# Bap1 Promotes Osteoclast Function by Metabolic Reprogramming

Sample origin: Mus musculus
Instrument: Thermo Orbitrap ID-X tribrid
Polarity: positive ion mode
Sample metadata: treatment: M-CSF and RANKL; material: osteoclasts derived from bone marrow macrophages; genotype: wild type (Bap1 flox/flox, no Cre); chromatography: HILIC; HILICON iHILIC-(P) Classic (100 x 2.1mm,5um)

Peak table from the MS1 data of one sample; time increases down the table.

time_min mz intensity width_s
2.20 333.177 7.8e4 35
2.20 227.114 4.4e4 30
2.20 132.102 3.8e4 47
2.20 168.033 3.4e4 20
2.20 413.214 3.2e4 25
2.20 137.082 2.5e4 32
2.20 314.171 1.9e4 39
2.20 284.160 1.8e4 18
2.20 375.187 1.3e4 25
2.20 123.067 1.3e4 26
2.20 187.144 1.1e4 12
2.20 762.869 1.1e4 12
2.20 284.295 1.1e4 9
2.20 319.140 1.0e4 18
2.20 632.304 9.6e3 12
2.20 113.107 8.5e3 14
2.23 355.198 1.7e5 31
2.23 464.214 9.1e4 37
2.23 232.129 5.7e4 25
2.23 136.076 4.6e4 18
2.23 269.113 4.2e4 9
2.23 118.086 2.4e4 32
2.23 127.087 1.6e4 28
2.23 158.154 1.5e4 25
2.23 330.060 1.4e4 12
2.23 168.077 1.2e4 30
2.23 431.225 1.1e4 9
2.23 342.177 1.1e4 14
2.23 304.170 9.4e3 12
2.26 123.080 1.1e5 125
2.26 141.113 3.9e4 12
2.26 412.219 2.9e4 21
2.26 234.077 2.4e4 25
2.26 143.082 2.0e4 33
2.26 151.061 2.0e4 11
2.26 174.077 1.7e4 14
2.26 365.149 1.5e4 14
2.26 320.128 1.3e4 14
2.26 166.086 1.2e4 21
2.26 275.135 1.2e4 9
2.26 164.092 1.2e4 9
2.26 422.170 1.1e4 12
2.26 132.077 7.8e3 12
2.29 127.073 3.4e4 46
2.29 137.046 2.7e4 9
2.29 428.214 2.6e4 12
2.29 116.107 1.4e4 30
2.29 334.180 1.3e4 28
2.29 390.198 1.2e4 12
2.29 768.553 1.2e4 7
2.29 417.218 8.9e3 11
2.32 634.340 1.2e4 18
2.40 91.029 1.4e5 108
2.40 377.145 1.3e5 17
2.40 105.045 1.2e5 40
2.40 266.139 1.1e5 19
2.43 247.167 1.5e5 19
2.43 461.181 1.1e5 19
2.43 330.026 8.3e4 22
2.46 272.097 1.6e5 12
2.46 176.093 1.5e5 20
2.46 194.085 1.2e5 22
2.46 268.140 7.6e4 19
2.46 390.088 7.6e4 22
2.49 312.111 1.5e5 10
2.49 207.124 1.2e5 123
2.49 67.277 7.8e4 8
2.49 385.208 7.6e4 29
2.52 268.074 1.4e5 13
2.52 268.135 1.3e5 10
2.52 116.143 8.2e4 12
2.54 125.071 1.0e5 109
2.57 112.050 4.8e4 10
2.60 74.096 1.3e5 91
2.60 136.057 8.2e4 12
2.60 432.209 7.1e4 14
2.60 115.063 7.1e4 9
2.63 227.125 1.3e5 7
2.63 110.071 4.5e4 12
2.66 136.066 8.9e4 14
2.66 132.102 6.1e4 22
2.66 499.252 5.8e4 9
2.69 165.113 6.8e4 46
2.69 230.140 6.0e4 44
2.69 233.915 4.3e4 7
2.69 468.066 3.0e4 9
2.69 267.971 2.6e4 7
2.71 126.066 1.4e5 14
2.71 101.071 4.2e4 69
2.71 760.585 3.5e4 35
2.71 242.113 2.2e4 9
2.71 113.071 2.1e4 12
2.74 146.980 1.0e5 12
2.74 520.190 9.3e4 12
2.74 268.090 5.9e4 7
2.74 366.152 5.2e4 10
2.74 217.118 4.0e4 12
2.74 86.060 2.5e4 9
2.74 584.305 2.3e4 9
2.74 432.238 1.9e4 12
2.74 72.081 1.5e4 32
2.77 520.160 5.5e4 10
2.77 782.569 3.2e4 19
2.80 173.479 7.8e4 5
2.80 167.081 4.6e4 64
2.80 124.076 3.6e4 59
2.80 118.086 3.5e4 16
2.80 121.101 2.4e4 14
2.80 202.109 1.7e4 11
2.80 239.149 1.7e4 12
2.80 194.104 1.3e4 25
2.80 147.113 1.2e4 45
2.80 149.071 1.2e4 38
2.80 155.107 1.1e4 39
2.83 99.055 6.5e4 60
2.83 166.072 3.1e4 11
2.83 442.229 2.2e4 18
2.83 521.235 1.6e4 29
2.83 134.071 1.6e4 56
2.83 487.251 1.5e4 23
2.83 113.035 1.3e4 12
2.83 275.075 1.0e4 11
2.86 132.056 4.3e4 126
2.86 158.118 2.8e4 12
2.86 234.077 2.8e4 50
2.86 195.123 2.3e4 48
2.86 364.233 2.0e4 20
2.86 126.055 1.9e4 12
2.86 111.055 1.9e4 18
2.86 125.090 1.8e4 18
2.86 750.543 1.7e4 36
2.86 257.149 1.6e4 25
2.86 94.065 1.2e4 14
2.86 320.207 1.1e4 32
2.86 141.091 1.1e4 45
2.86 412.219 9.5e3 21
2.89 371.081 5.3e4 30
2.89 97.065 2.6e4 50
2.89 253.191 2.2e4 11
2.89 274.165 1.5e4 41
2.89 169.086 1.3e4 39
2.92 276.181 3.4e4 16
2.92 125.107 2.2e4 52
2.92 352.233 2.1e4 28
2.92 128.071 1.5e4 21
2.92 109.101 1.3e4 30
2.92 179.107 1.2e4 40
2.92 152.057 1.1e4 16
2.92 210.087 1.1e4 32
2.92 195.138 1.0e4 45
2.92 768.553 1.0e4 12
2.92 135.067 8.5e3 14
2.92 150.091 8.4e3 7
2.92 113.107 8.3e3 32
2.92 192.102 7.3e3 7
2.92 172.133 6.9e3 18
2.95 98.072 1.6e5 9
2.95 226.082 8.1e4 16
2.95 131.118 2.1e4 43
2.95 297.181 2.0e4 14
2.95 154.123 1.9e4 23
2.95 219.141 1.6e4 9
2.95 298.097 1.6e4 12
2.95 111.067 1.5e4 39
2.95 255.159 1.3e4 29
2.95 173.128 1.0e4 12
2.98 152.071 2.8e4 57
2.98 115.075 1.7e4 18
2.98 491.222 1.6e4 32
2.98 173.092 1.4e4 40
2.98 688.156 1.3e4 32
2.98 136.076 1.3e4 27
2.98 186.112 1.2e4 30
2.98 126.077 6.7e3 16
3.01 318.191 1.5e4 38
3.01 724.528 1.3e4 40
3.01 168.077 1.1e4 49
3.01 313.176 8.2e3 42
3.01 123.082 6.1e3 11
3.04 341.182 1.1e5 62
3.04 191.103 4.2e4 30
3.04 151.087 2.7e4 43
3.04 571.356 2.1e4 25
3.04 107.060 2.1e4 48
3.04 244.263 1.8e4 16
3.04 139.087 1.8e4 38
3.04 308.091 1.4e4 30
3.04 96.044 1.3e4 16
3.04 183.102 1.1e4 38
3.04 209.154 8.0e3 18
3.04 140.082 7.0e3 9
3.04 203.184 6.7e3 9
3.07 299.208 3.9e4 16
3.07 212.074 2.1e4 11
3.07 244.191 1.6e4 25
3.07 382.243 1.6e4 27
3.07 139.095 1.2e4 52
3.07 178.086 1.1e4 23
3.07 208.127 1.1e4 25
3.07 306.191 8.7e3 30
